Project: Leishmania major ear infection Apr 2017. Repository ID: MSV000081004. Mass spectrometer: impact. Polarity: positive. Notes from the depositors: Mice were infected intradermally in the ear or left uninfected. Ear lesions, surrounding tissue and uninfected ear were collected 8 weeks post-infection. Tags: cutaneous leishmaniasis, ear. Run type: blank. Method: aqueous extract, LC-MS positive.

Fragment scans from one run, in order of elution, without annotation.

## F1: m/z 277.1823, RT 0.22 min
M/Z:
252.9646, 234.9521, 201.9250, 186.9355, 149.0262, 190.9672, 219.9342, 188.9744, 234.8981, 161.0957, 213.9261, 254.9619, 124.0119, 257.9677, 231.9370, 112.0657, 204.0855, 95.0537, 134.9875, 233.0883, 129.0398, 196.9476, 102.9761, 125.0142, 155.0984, 84.9672, 168.0162, 212.9614
int:
999, 969, 356, 265, 261, 230, 221, 195, 195, 182, 178, 178, 169, 169, 165, 161, 161, 156, 152, 148, 143, 143, 139, 139, 139, 135, 135, 130

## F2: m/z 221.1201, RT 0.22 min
M/Z:
124.0071, 133.0129, 125.0146, 154.9733, 187.0009, 172.0720, 172.9842, 168.9887, 77.0486, 79.0294, 136.9633, 190.9960, 171.0180, 116.0083, 134.0035, 171.0045, 181.0773, 219.1343, 141.0092, 95.0194, 188.9742, 205.0078, 93.0420, 115.0061, 117.0307, 173.0153, 126.0174, 194.9992
int:
999, 943, 764, 613, 536, 525, 428, 390, 272, 267, 264, 242, 232, 217, 183, 168, 166, 129, 118, 112, 111, 111, 109, 106, 97, 97, 96, 96

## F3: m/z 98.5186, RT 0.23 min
M/Z:
96.0160, 90.9546, 87.0113, 97.0154, 95.0182, 84.0112, 89.9485
int:
999, 273, 205, 111, 83, 55, 49

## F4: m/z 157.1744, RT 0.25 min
M/Z:
157.1738, 140.1471, 97.0130, 125.0081, 90.9534, 79.0043, 142.9915, 135.9501, 108.9638, 88.9584, 120.0293, 153.0029, 146.9676, 77.0110, 103.0311, 118.0467, 125.9680, 104.0062, 126.9751, 83.0921, 110.0726, 148.9799, 115.0181, 116.9881, 95.0138, 114.9751, 143.0205, 84.0874
int:
999, 945, 505, 299, 263, 238, 229, 166, 141, 130, 115, 112, 108, 92, 90, 83, 83, 79, 76, 74, 74, 74, 72, 72, 70, 67, 67, 65

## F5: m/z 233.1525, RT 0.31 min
M/Z:
116.0767, 118.0912, 233.1534, 119.0946, 194.9565, 88.0804, 100.0808, 102.9779, 186.9998
int:
999, 706, 195, 78, 72, 68, 54, 51, 50

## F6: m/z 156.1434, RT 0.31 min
M/Z:
97.0139, 125.0074, 81.0399, 83.0570, 103.0148, 102.0146, 156.1447, 109.1099, 97.0740, 103.9993, 117.0750, 141.0292, 85.0905, 108.9415, 134.9660, 85.0711, 106.9993, 81.0194, 87.0232, 115.0199, 74.9401, 86.0195, 114.0633, 121.1002, 130.0700, 128.1142, 98.9896, 142.9901
int:
999, 570, 230, 203, 203, 159, 159, 155, 141, 141, 141, 141, 133, 133, 133, 128, 128, 124, 124, 124, 119, 115, 115, 115, 115, 110, 106, 106

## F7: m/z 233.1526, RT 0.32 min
M/Z:
118.0920, 116.0763, 233.1537, 88.0812, 119.0927, 84.0884, 185.0851, 84.9683, 201.9445, 142.1212, 144.0725, 81.0455, 90.9537, 204.9367, 226.9625, 184.9796, 194.9500, 107.9561, 130.0972, 201.9221
int:
999, 961, 468, 155, 107, 83, 79, 53, 52, 50, 49, 47, 46, 46, 45, 44, 43, 40, 40, 40

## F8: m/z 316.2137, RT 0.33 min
M/Z:
102.0974, 81.0775, 316.2139, 84.0864, 123.1210, 84.9678, 263.9073, 128.1146, 281.9133, 115.0477, 79.0609, 109.1090, 103.1000, 95.0930, 136.0646, 87.0481, 176.9436, 219.0487, 111.0996, 185.0865, 245.8944, 83.9599, 153.0143, 104.0973, 156.0702, 186.0873, 194.9483, 119.0430
int:
999, 615, 446, 365, 191, 134, 132, 117, 112, 106, 97, 90, 87, 82, 82, 75, 72, 70, 64, 64, 62, 59, 59, 57, 57, 57, 57, 55

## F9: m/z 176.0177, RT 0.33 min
M/Z:
97.0134, 79.0060, 104.0195, 95.0187, 119.0559, 84.9675, 151.0756, 93.0416, 172.9785, 162.1158, 149.0135, 125.0059, 146.9605, 111.0451, 144.0586, 138.0321, 154.9488, 158.9683, 115.0783, 154.9730, 156.0712, 139.0476, 79.0689, 120.9530, 108.9624, 143.0157, 93.0145, 153.0489
int:
999, 415, 187, 180, 180, 169, 162, 159, 149, 142, 131, 124, 124, 118, 111, 107, 104, 104, 100, 100, 100, 97, 93, 93, 90, 90, 86, 86

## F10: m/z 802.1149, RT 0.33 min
M/Z:
129.1076, 110.0767, 86.1028, 84.0875, 186.1277, 195.0888, 95.0678, 152.0639, 499.8076, 299.2097, 237.1317, 347.1331, 115.0905, 676.3930, 187.1526, 228.1850, 281.1985, 226.1131, 755.2063, 154.0914, 412.2780, 122.0805, 325.1626, 136.0659, 193.1183, 197.1337, 313.0580, 411.2737
int:
999, 725, 668, 411, 188, 128, 122, 109, 107, 105, 101, 100, 98, 94, 88, 88, 86, 84, 84, 78, 77, 75, 75, 73, 73, 73, 73, 73

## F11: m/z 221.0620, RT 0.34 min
M/Z:
108.0743, 185.0864, 107.0670, 186.0935, 221.0625, 81.0645, 109.0774, 79.0361, 80.0580, 187.0927, 188.9772, 170.0748, 159.0794
int:
999, 513, 416, 409, 300, 74, 73, 71, 52, 49, 45, 43, 43

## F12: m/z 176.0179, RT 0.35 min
M/Z:
97.0116, 95.0162, 133.0692, 84.9666, 102.9753, 108.9633, 86.0049, 88.0274, 125.0038, 130.9886, 79.0043, 125.9679, 171.0028, 162.0104, 119.0931, 91.0603, 98.9821, 116.9831, 106.9948, 131.0872, 95.1200, 104.0226, 82.0730, 151.0783, 113.9707, 134.0859, 139.0238, 141.9624
int:
999, 807, 364, 354, 335, 325, 315, 315, 290, 251, 241, 217, 212, 202, 197, 192, 187, 187, 182, 172, 167, 162, 143, 143, 138, 138, 138, 138

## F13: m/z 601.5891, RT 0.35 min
M/Z:
129.1086, 84.0874, 110.0765, 86.1029, 84.0501, 152.0668, 112.0583, 167.0937, 252.1238, 87.1036, 337.3815, 84.9660, 357.8818, 588.0519, 487.7545, 281.1930, 540.8486, 85.0977, 328.2265, 379.3514, 379.8706, 537.8140, 328.9894, 93.0751, 310.2153, 417.8239, 422.8170, 564.3268
int:
999, 678, 558, 549, 309, 257, 253, 240, 214, 210, 210, 197, 197, 197, 193, 189, 184, 180, 171, 171, 167, 167, 159, 154, 154, 150, 150, 150

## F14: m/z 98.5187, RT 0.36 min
M/Z:
87.0116, 90.9545, 96.0143, 95.0179, 89.0123, 93.0278, 94.0342, 96.0510, 82.0716, 85.0293, 74.9824
int:
999, 713, 563, 418, 158, 145, 145, 141, 110, 101, 70

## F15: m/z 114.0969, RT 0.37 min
M/Z:
114.0979, 90.9540, 86.0675, 108.9651, 96.0882, 100.9490, 85.0819, 100.0127, 102.0243, 100.0740, 86.0468
int:
999, 397, 390, 266, 64, 36, 35, 34, 29, 27, 17

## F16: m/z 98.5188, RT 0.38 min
M/Z:
96.0165, 87.0118, 90.9551, 82.0732, 94.0136, 77.9960, 97.0148, 81.0749, 83.0751, 85.0128, 83.0931
int:
999, 573, 462, 187, 128, 76, 64, 57, 57, 57, 50

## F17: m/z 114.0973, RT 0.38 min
M/Z:
114.0969, 86.0666, 90.9527, 108.9649, 100.0346, 91.0105, 104.9529, 83.0584, 97.9974, 99.0118, 85.0690
int:
999, 465, 400, 284, 160, 48, 38, 33, 26, 26, 21

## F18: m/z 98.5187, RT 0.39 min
M/Z:
96.0165, 87.0108, 90.9540, 82.0710, 88.0312, 80.0215, 97.0134, 85.0298
int:
999, 446, 124, 90, 73, 71, 71, 51

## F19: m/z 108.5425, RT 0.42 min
M/Z:
96.0174, 87.0114, 95.0188, 104.0220, 86.0109, 105.0255, 88.9598, 84.0183, 87.1057, 97.9595, 96.1166, 102.9801, 88.0315, 99.9533, 79.0582, 90.9546
int:
999, 438, 212, 144, 140, 109, 77, 75, 72, 72, 61, 58, 51, 49, 44, 42

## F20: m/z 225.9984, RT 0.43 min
M/Z:
174.9902, 184.9745, 203.9436, 153.9592, 158.9937, 207.9885, 90.9546, 123.9538, 128.9501, 122.9737, 204.9518, 108.9646, 205.9354, 136.9599, 181.9540, 131.9786, 134.9885, 154.9682, 118.9546, 123.9696, 102.1001, 115.9858, 214.9259, 197.9984, 202.9896, 150.9559, 152.9378, 74.9591
int:
999, 795, 389, 284, 218, 213, 195, 149, 142, 140, 140, 135, 135, 133, 104, 100, 98, 95, 93, 91, 87, 84, 78, 75, 75, 73, 73, 71

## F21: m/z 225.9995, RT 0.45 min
M/Z:
174.9911, 184.9722, 202.9814, 136.9579, 84.9674, 131.9782, 90.9553, 193.0005, 146.9681, 163.9491, 203.9392, 154.9697, 156.9778, 153.9606, 158.9926, 113.9689, 74.9622, 185.9718, 92.9692, 204.9419, 118.9701, 118.9516, 125.9651, 107.9563, 148.9682, 184.9310, 108.9626, 189.9527
int:
999, 910, 449, 380, 348, 324, 282, 274, 270, 226, 220, 217, 208, 187, 175, 172, 155, 140, 134, 134, 125, 119, 119, 116, 116, 110, 107, 104

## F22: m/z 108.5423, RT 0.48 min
M/Z:
96.0163, 87.0114, 95.0201, 105.0243, 86.0118, 90.9537, 104.0242, 106.9703, 86.0832
int:
999, 433, 258, 176, 130, 115, 92, 69, 44

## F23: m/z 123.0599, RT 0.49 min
M/Z:
80.0569, 88.0317, 97.0356, 123.0584, 90.9550, 97.0123, 117.9669, 109.9490, 74.9832, 81.0491, 109.0687, 81.0688, 95.0587, 96.0514, 107.0002, 91.0475
int:
999, 827, 593, 492, 354, 229, 139, 124, 120, 115, 115, 110, 105, 105, 72, 53

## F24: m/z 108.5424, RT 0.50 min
M/Z:
96.0160, 87.0121, 105.0212, 95.0189, 86.0167, 90.9532, 84.0098, 87.0618, 92.0361, 99.9529, 104.0263
int:
999, 499, 228, 180, 102, 69, 56, 53, 50, 50, 41

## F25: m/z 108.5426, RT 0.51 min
M/Z:
87.0109, 96.0153, 105.0212, 104.0225, 95.0175, 86.0123, 100.9500, 99.9569, 106.0461, 80.0213, 82.0714, 91.0613, 105.1067
int:
999, 674, 360, 218, 171, 160, 119, 90, 87, 81, 75, 55, 52

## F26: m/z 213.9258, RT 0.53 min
M/Z:
84.9667, 102.9766, 201.9261, 138.9983, 204.9473, 188.9304, 120.9867, 194.9575, 79.0285, 174.9862, 74.9598, 131.9809, 206.9512, 203.9415, 176.9813, 183.9194, 180.9570, 154.0892, 169.9389, 146.9653, 120.9715, 195.9226, 90.9540, 114.9805, 194.9944, 166.9553, 168.8517, 77.0494
int:
999, 288, 247, 222, 183, 160, 150, 135, 125, 123, 89, 87, 84, 81, 79, 79, 69, 67, 67, 66, 64, 64, 63, 61, 59, 58, 58, 54

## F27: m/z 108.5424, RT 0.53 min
M/Z:
96.0150, 87.0104, 95.0175, 105.0208, 90.9534, 80.0207, 95.0671, 87.9552, 90.0292, 104.9591, 94.0147, 99.9544, 103.9994, 97.0167, 100.9526, 92.0586, 81.0471
int:
999, 794, 614, 375, 195, 110, 85, 80, 71, 71, 66, 54, 51, 49, 49, 46, 41

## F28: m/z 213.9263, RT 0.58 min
M/Z:
84.9666, 204.9489, 102.9797, 203.9422, 120.9849, 201.9298, 213.9258, 158.9358, 143.9991, 197.9470, 185.9316, 206.9404, 90.9541, 138.9946, 108.9634, 186.9350, 174.9928, 125.9917, 85.9693, 117.0761, 119.0907, 204.9212, 128.9632, 133.9804, 183.9143, 88.0457, 173.1397, 148.9802
int:
999, 460, 339, 260, 219, 200, 177, 164, 145, 134, 132, 113, 111, 111, 104, 98, 96, 89, 87, 85, 83, 81, 75, 75, 70, 68, 68, 66

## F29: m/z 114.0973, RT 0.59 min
M/Z:
108.9639, 90.9546, 114.0966, 86.0668, 108.0139, 100.9495, 87.0733, 96.0864, 109.0177, 78.0236, 108.9373, 107.9650
int:
999, 983, 476, 254, 105, 82, 66, 59, 57, 48, 48, 41

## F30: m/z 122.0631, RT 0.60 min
M/Z:
80.0573, 88.0293, 97.0369, 104.0029, 96.0501, 78.0418, 95.0571, 78.9911, 95.0166, 79.0263, 88.9612, 108.0197, 109.0404, 115.0093, 117.0198, 84.0480, 120.0496, 86.0283, 99.0043, 90.9535, 106.0299, 108.9502, 85.9670, 96.9994, 116.0140, 117.9647, 105.0015, 99.9520
int:
999, 808, 699, 277, 271, 260, 219, 214, 208, 196, 196, 196, 196, 191, 179, 173, 173, 167, 162, 156, 139, 139, 133, 121, 110, 104, 75, 69

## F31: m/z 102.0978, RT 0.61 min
M/Z:
97.0353, 88.0287, 77.0242, 88.0842, 79.0253, 98.0202, 86.0326, 84.0497, 96.9992, 74.9798, 88.1102, 99.0111
int:
999, 602, 162, 94, 72, 70, 58, 52, 49, 47, 45, 45

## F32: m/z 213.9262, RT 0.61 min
M/Z:
84.9662, 102.9762, 120.9859, 204.9489, 203.9431, 148.9817, 174.9888, 201.9293, 138.9962, 188.9306, 79.0292, 206.9431, 213.9244, 176.9438, 142.9899, 186.9346, 84.0865, 113.0332, 86.0660, 169.9178, 90.9492, 87.0056, 204.9140, 146.0072, 98.9905, 140.9507, 164.9910, 205.9870
int:
999, 415, 309, 301, 162, 157, 130, 115, 109, 99, 98, 93, 93, 74, 70, 70, 63, 60, 55, 53, 52, 51, 51, 50, 48, 44, 44, 44

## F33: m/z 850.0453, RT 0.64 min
M/Z:
808.0019, 245.9387, 675.9789, 809.0117, 431.9438, 807.9375, 95.0161, 175.9903, 246.9194, 543.9692, 449.9650, 377.9364, 563.9700, 233.9782, 247.9373, 471.9600, 486.9423, 92.0375, 515.9572, 125.9925, 236.9639, 266.9308, 655.9772, 787.3839, 319.9369, 289.9420, 618.2581, 807.2948
int:
999, 263, 206, 171, 145, 137, 96, 92, 86, 81, 61, 59, 59, 57, 57, 54, 52, 51, 51, 50, 48, 48, 47, 46, 45, 43, 43, 43

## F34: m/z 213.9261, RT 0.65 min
M/Z:
84.9666, 102.9752, 213.9244, 201.9258, 162.0157, 203.9440, 204.9515, 138.9984, 150.9801, 79.0289, 143.9894, 133.9837, 120.9846, 148.9791, 183.9085, 202.9275, 197.9319, 176.9398, 130.9338, 185.9278, 163.9701, 206.9494, 102.9556, 170.9226, 133.9325, 190.0791, 150.0240, 79.0156
int:
999, 363, 227, 190, 180, 180, 136, 125, 125, 122, 117, 113, 110, 85, 78, 78, 77, 71, 70, 70, 68, 63, 61, 59, 58, 56, 54, 52

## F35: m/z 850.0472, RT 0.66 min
M/Z:
808.0004, 245.9427, 809.0057, 675.9803, 299.9297, 543.9570, 246.9359, 182.9684, 254.9730, 232.9253, 317.9388, 523.9601, 266.9338, 243.9410, 247.9341, 810.0175, 265.9693, 340.9260, 265.0231, 449.9543, 471.9563, 541.9734, 126.0996, 136.0674, 563.9516, 264.9314, 396.8199, 552.9360
int:
999, 161, 159, 116, 87, 74, 72, 70, 65, 62, 62, 61, 60, 54, 50, 49, 47, 46, 45, 45, 45, 45, 43, 43, 43, 42, 42, 42

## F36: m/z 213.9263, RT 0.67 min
M/Z:
84.9663, 102.9767, 120.9877, 186.9364, 203.9422, 138.9969, 183.9126, 164.0187, 213.9256, 204.9492, 172.9579, 169.9417, 84.0496, 201.9251, 108.9576, 206.9349, 154.9706, 91.0613, 153.0064, 142.9821, 79.0274, 85.8861, 94.0782, 144.0045, 207.9359, 75.0341, 198.9321, 200.9563
int:
999, 363, 255, 198, 156, 149, 143, 123, 116, 92, 91, 84, 82, 82, 77, 77, 72, 71, 71, 69, 67, 64, 60, 60, 59, 57, 57, 57

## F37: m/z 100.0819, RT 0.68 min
M/Z:
100.0819, 82.0711, 98.0182, 88.0342, 79.0155, 90.9519, 97.0365
int:
999, 117, 80, 52, 37, 26, 26

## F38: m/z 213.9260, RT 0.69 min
M/Z:
84.9669, 102.9758, 120.9865, 138.9971, 204.9489, 79.0288, 203.9421, 142.9882, 201.9237, 186.9405, 148.9813, 188.9289, 184.9751, 136.9348, 143.9921, 90.9539, 169.9400, 186.9952, 183.9103, 168.9815, 130.9099, 128.9298, 152.9576, 187.9430, 127.0788, 101.0134, 165.9866, 189.9559
int:
999, 454, 427, 380, 344, 330, 291, 196, 190, 180, 177, 133, 127, 125, 118, 93, 87, 85, 78, 74, 70, 68, 68, 68, 65, 63, 63, 63

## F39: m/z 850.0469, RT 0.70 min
M/Z:
807.9996, 245.9376, 809.0009, 675.9808, 317.9373, 175.9931, 319.9377, 543.9629, 431.9462, 299.9310, 850.0549, 320.9204, 471.9521, 411.9485, 357.9587, 655.9725, 100.0054, 232.9234, 275.9910, 451.9557, 192.0073, 359.9530, 95.0150, 315.9461
int:
999, 238, 189, 162, 138, 124, 101, 97, 89, 85, 85, 74, 74, 68, 66, 64, 50, 47, 47, 46, 42, 42, 41, 40

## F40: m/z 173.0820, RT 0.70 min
M/Z:
84.9674, 125.9666, 122.0233, 148.9808, 99.0087, 97.0130, 90.9557, 88.0279, 102.9777, 138.9937, 173.0807, 108.9639, 150.9741, 133.9883, 96.0468, 110.0289, 127.0024, 113.0350, 125.9488, 89.9464, 151.9828, 144.0723, 142.9776, 93.0180, 152.9681, 150.0151, 84.0882, 81.0799
int:
999, 248, 225, 178, 174, 166, 162, 142, 142, 140, 123, 111, 97, 96, 89, 82, 80, 70, 70, 63, 63, 61, 60, 56, 56, 55, 53, 51

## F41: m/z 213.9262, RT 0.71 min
M/Z:
84.9663, 102.9773, 203.9419, 120.9858, 213.9240, 79.0288, 204.9520, 185.9294, 201.9283, 150.9788, 85.9703, 86.9637, 118.9466, 210.9412, 95.0157, 138.9935, 186.9365, 175.0815, 136.9384, 138.9689, 120.1494, 170.9501, 204.9996, 81.0271, 148.9885, 151.1209, 194.9985, 159.0002
int:
999, 494, 267, 234, 229, 226, 219, 167, 148, 141, 134, 134, 114, 110, 102, 100, 95, 91, 88, 88, 86, 86, 86, 83, 83, 83, 83, 79

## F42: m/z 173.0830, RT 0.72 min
M/Z:
84.9668, 88.0283, 142.9922, 122.0249, 148.9816, 120.9854, 173.0830, 102.9777, 125.9663, 96.0525, 85.9706, 91.0584, 90.9534, 100.0842, 150.0265, 139.0224, 134.0041, 95.0554, 107.9569, 128.9544, 131.9793, 126.0993, 126.0718, 108.0204, 105.0809, 89.9469, 150.9161, 104.0053
int:
999, 677, 609, 584, 530, 440, 366, 363, 322, 246, 202, 169, 164, 150, 150, 136, 128, 123, 123, 115, 112, 109, 104, 101, 98, 96, 96, 93

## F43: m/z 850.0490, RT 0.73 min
M/Z:
808.0006, 245.9391, 675.9745, 175.9914, 808.9850, 563.9778, 246.9202, 807.9158, 359.9477, 185.9559, 409.9679, 319.9341, 391.9301, 451.9579, 201.9695, 289.9399, 772.0881, 90.0216, 243.9420, 100.0026, 499.9761, 635.9666, 850.0479, 102.0004, 544.9714, 568.9597
int:
999, 218, 147, 130, 126, 101, 77, 75, 69, 67, 62, 53, 51, 51, 50, 50, 50, 49, 49, 48, 48, 46, 42, 41, 41, 41

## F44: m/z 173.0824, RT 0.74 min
M/Z:
84.9668, 88.0289, 148.9839, 90.9546, 102.9756, 100.0818, 89.9462, 120.9843, 122.0254, 173.0819, 142.9884, 133.9856, 125.9665, 107.9592, 150.0186, 108.9627, 138.9993, 97.0084, 117.0206, 130.9709, 151.9826, 87.0082, 101.0784, 126.9780, 167.9743, 111.0882, 165.0473, 144.0075
int:
999, 316, 307, 282, 211, 188, 180, 178, 161, 130, 121, 115, 111, 107, 105, 100, 100, 94, 92, 79, 79, 77, 77, 75, 75, 69, 69, 67

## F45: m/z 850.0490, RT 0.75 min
M/Z:
808.0015, 675.9840, 245.9381, 359.9473, 809.0065, 246.9305, 183.9603, 317.9369, 248.9122, 185.9524, 266.9254, 299.9288, 175.9922, 655.9721, 543.9626, 250.9162, 656.9752, 339.9389, 348.9781
int:
999, 148, 111, 87, 87, 84, 79, 68, 67, 58, 55, 54, 53, 53, 45, 44, 44, 43, 40

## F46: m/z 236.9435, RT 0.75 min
M/Z:
203.9412, 201.9257, 204.9496, 213.9248, 219.9375, 183.9191, 186.9404, 185.9390, 231.9368, 205.9431, 202.9346, 169.9331, 188.9780, 168.9285, 172.9599, 174.9838, 202.9688, 187.9809, 195.9178, 203.9144, 206.9433, 219.0543, 170.9927, 212.9527, 190.9575, 100.0797, 179.9132, 119.0656
int:
999, 855, 785, 488, 360, 286, 266, 122, 122, 106, 98, 88, 86, 80, 80, 80, 80, 72, 72, 72, 72, 70, 64, 62, 60, 58, 58, 56

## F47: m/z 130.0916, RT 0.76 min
M/Z:
104.0029, 97.0161, 84.9663, 114.0022, 113.0073, 97.0008, 88.9569, 107.9527, 91.0576, 95.0537, 92.0636, 104.9951, 120.0300, 84.0739, 94.9963, 103.0578, 97.0516, 97.0363, 122.0287, 85.9866, 106.9682, 99.9414, 104.0514, 75.0365, 84.0881, 85.0355, 108.9661, 75.9504
int:
999, 340, 319, 242, 160, 151, 145, 145, 133, 121, 109, 106, 106, 103, 100, 98, 92, 86, 83, 80, 80, 74, 74, 71, 71, 71, 71, 65

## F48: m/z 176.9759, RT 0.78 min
M/Z:
95.0160, 97.0148, 151.0758, 90.9543, 84.9647, 79.0051, 135.9491, 79.0282, 149.0166, 104.0146, 162.9761, 131.9774, 146.9646, 125.9681, 158.9831, 120.0290, 108.9654, 153.9595, 107.9550, 125.0065, 136.9543, 93.0120, 134.9834, 128.9518, 136.9798, 117.9846, 172.9833, 152.0792
int:
999, 626, 534, 483, 296, 278, 267, 230, 227, 216, 216, 205, 198, 194, 194, 187, 179, 179, 172, 172, 161, 157, 154, 146, 146, 139, 132, 121

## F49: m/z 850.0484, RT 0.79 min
M/Z:
807.9982, 809.0015, 245.9404, 850.0476, 675.9824, 543.9561, 359.9475, 563.9625, 182.9735, 92.0334, 236.9658, 320.9150, 212.9238, 655.9631, 183.9575, 431.9500, 246.9264, 149.9512, 266.9282, 175.9946, 317.9386, 752.6315, 693.9935
int:
999, 219, 177, 158, 123, 68, 63, 62, 60, 59, 59, 55, 54, 54, 52, 52, 51, 46, 45, 44, 42, 42, 41

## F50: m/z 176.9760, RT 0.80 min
M/Z:
95.0162, 97.0132, 125.0067, 90.9534, 104.0209, 88.0274, 117.9398, 106.9970, 153.9605, 135.9528, 151.0755, 153.0039, 108.9635, 120.9894, 125.9643, 79.0608, 150.9784, 128.9564, 174.9780, 80.0273, 94.0077, 77.0041, 84.9652, 152.0294, 87.0512, 112.0138, 133.9840, 171.0075
int:
999, 730, 390, 380, 291, 232, 218, 199, 194, 178, 151, 145, 140, 137, 127, 118, 118, 105, 105, 97, 97, 89, 89, 89, 81, 81, 81, 81

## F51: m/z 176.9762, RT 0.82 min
M/Z:
95.0157, 90.9542, 97.0151, 106.9987, 153.9594, 174.9869, 125.9668, 86.0115, 84.9675, 134.9997, 151.0750, 128.9496, 146.9638, 158.9741, 167.0296, 125.0104, 86.0592, 114.9789, 152.9542, 171.0046, 135.9512, 81.0787, 131.0063, 133.0654, 152.0639, 79.0618, 120.9919, 79.0068
int:
999, 676, 399, 271, 267, 230, 199, 191, 178, 139, 137, 130, 128, 128, 113, 111, 106, 95, 85, 85, 82, 80, 78, 78, 76, 74, 72, 69
